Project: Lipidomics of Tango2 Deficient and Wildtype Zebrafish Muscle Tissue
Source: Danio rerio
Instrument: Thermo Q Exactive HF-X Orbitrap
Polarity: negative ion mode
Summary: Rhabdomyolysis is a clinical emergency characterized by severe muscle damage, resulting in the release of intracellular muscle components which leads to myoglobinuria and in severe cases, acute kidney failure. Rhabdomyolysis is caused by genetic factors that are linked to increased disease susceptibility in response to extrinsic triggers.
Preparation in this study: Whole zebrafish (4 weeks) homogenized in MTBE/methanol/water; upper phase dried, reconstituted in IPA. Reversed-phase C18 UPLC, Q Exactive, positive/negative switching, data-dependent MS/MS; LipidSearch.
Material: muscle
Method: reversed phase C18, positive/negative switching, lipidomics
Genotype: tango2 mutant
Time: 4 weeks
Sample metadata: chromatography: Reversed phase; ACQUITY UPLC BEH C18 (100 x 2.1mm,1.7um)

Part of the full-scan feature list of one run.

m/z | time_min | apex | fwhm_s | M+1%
485.219 | 1.64 | 5.1e5 | 21 | -
218.933 | 1.64 | 3.6e5 | 36 | -
521.022 | 1.64 | 3.1e5 | 40 | -
325.239 | 1.66 | 8.7e5 | 26 | -
548.019 | 1.66 | 6.5e5 | 10 | -
385.179 | 1.66 | 5.5e5 | 10 | -
339.254 | 1.66 | 4.3e5 | 33 | -
861.056 | 1.66 | 3.6e5 | 29 | -
483.334 | 1.66 | 3.1e5 | 31 | -
539.031 | 1.66 | 2.5e5 | 20 | -
216.989 | 1.66 | 2.4e5 | 17 | -
355.168 | 1.69 | 6.2e5 | 17 | -
309.153 | 1.69 | 2.5e5 | 20 | -
256.200 | 1.69 | 2.2e5 | 11 | -
324.991 | 1.69 | 2.0e5 | 7 | -
546.022 | 1.71 | 7.0e5 | 10 | -
409.297 | 1.71 | 4.0e5 | 36 | -
467.339 | 1.71 | 2.7e5 | 26 | -
1075.078 | 1.71 | 2.5e5 | 27 | -
365.003 | 1.71 | 1.7e5 | 7 | -
285.208 | 1.73 | 1.1e6 | 20 | 21
341.003 | 1.73 | 2.1e5 | 30 | -
794.074 | 1.76 | 3.5e5 | 71 | -
501.283 | 1.76 | 3.0e5 | 13 | -
471.025 | 1.76 | 2.9e5 | 37 | -
326.242 | 1.76 | 2.7e5 | 7 | -
332.113 | 1.76 | 2.4e5 | 24 | -
315.254 | 1.76 | 2.4e5 | 14 | -
796.087 | 1.76 | 2.2e5 | 13 | -
411.312 | 1.78 | 3.2e5 | 63 | -
226.971 | 1.78 | 2.0e5 | 63 | -
560.301 | 1.81 | 1.2e6 | 19 | -
269.212 | 1.81 | 5.1e5 | 44 | -
275.202 | 1.81 | 3.0e5 | 14 | -
479.257 | 1.81 | 2.8e5 | 11 | -
314.168 | 1.81 | 1.8e5 | 19 | -
500.279 | 1.83 | 8.1e5 | 19 | -
218.949 | 1.83 | 4.0e5 | 24 | -
560.043 | 1.83 | 3.8e5 | 26 | -
472.248 | 1.85 | 8.7e5 | 16 | -
383.281 | 1.88 | 9.1e5 | 26 | -
299.223 | 1.88 | 6.2e5 | 21 | -
323.169 | 1.88 | 4.2e5 | 24 | -
385.296 | 1.88 | 2.1e5 | 10 | -
863.610 | 1.90 | 5.0e5 | 17 | -
367.018 | 1.90 | 3.2e5 | 32 | -
861.604 | 1.90 | 2.8e5 | 24 | -
485.280 | 1.93 | 3.3e5 | 14 | -
1666.965 | 1.93 | 2.4e5 | 17 | -
218.942 | 1.95 | 1.3e6 | 31 | -
432.124 | 1.95 | 3.8e5 | 54 | -
245.080 | 1.95 | 3.4e5 | 100 | -
1566.974 | 1.95 | 3.0e5 | 19 | -
371.281 | 1.95 | 2.5e5 | 30 | -
301.217 | 1.97 | 3.0e5 | 10 | -
862.585 | 2.00 | 9.5e5 | 11 | -
355.286 | 2.00 | 4.7e5 | 34 | -
271.228 | 2.00 | 4.5e5 | 23 | -
526.295 | 2.02 | 1.1e6 | 19 | 27
348.222 | 2.02 | 2.6e5 | 9 | -
353.270 | 2.04 | 9.4e5 | 26 | -
397.297 | 2.04 | 3.7e5 | 33 | -
436.028 | 2.04 | 2.4e5 | 44 | -
822.084 | 2.04 | 2.2e5 | 16 | -
279.164 | 2.07 | 6.7e5 | 26 | -
479.257 | 2.07 | 5.3e5 | 9 | -
337.275 | 2.07 | 4.1e5 | 21 | -
277.218 | 2.09 | 1.1e6 | 19 | -
218.979 | 2.09 | 7.2e5 | 17 | -
864.537 | 2.09 | 4.1e5 | 11 | -
838.087 | 2.09 | 3.8e5 | 47 | -
579.230 | 2.09 | 3.1e5 | 21 | -
415.017 | 2.09 | 2.6e5 | 14 | -
421.228 | 2.12 | 1.2e6 | 14 | -
498.264 | 2.12 | 1.1e6 | 14 | 24
433.216 | 2.12 | 3.9e5 | 40 | -
235.926 | 2.14 | 2.5e5 | 17 | -
862.607 | 2.16 | 1.2e6 | 11 | 38
640.134 | 2.16 | 2.8e5 | 20 | -
604.156 | 2.19 | 3.8e5 | 20 | -
218.936 | 2.21 | 4.2e5 | 17 | -
365.270 | 2.21 | 2.7e5 | 10 | -
397.227 | 2.23 | 1.2e6 | 13 | -
249.150 | 2.26 | 1.1e6 | 20 | -
327.233 | 2.26 | 4.5e5 | 16 | -
1075.079 | 2.26 | 3.0e5 | 19 | -
205.160 | 2.26 | 2.6e5 | 20 | -
368.289 | 2.26 | 2.4e5 | 9 | -
283.000 | 2.26 | 2.0e5 | 7 | -
867.086 | 2.28 | 2.8e5 | 11 | -
680.028 | 2.28 | 2.6e5 | 14 | -
838.088 | 2.31 | 4.3e5 | 62 | -
221.155 | 2.31 | 4.3e5 | 14 | -
491.258 | 2.31 | 4.1e5 | 40 | -
459.232 | 2.31 | 4.0e5 | 11 | -
451.344 | 2.31 | 2.9e5 | 30 | -
485.280 | 2.31 | 2.8e5 | 14 | -
341.003 | 2.31 | 2.8e5 | 21 | -
327.255 | 2.33 | 9.0e5 | 21 | -
478.295 | 2.33 | 6.5e5 | 14 | -
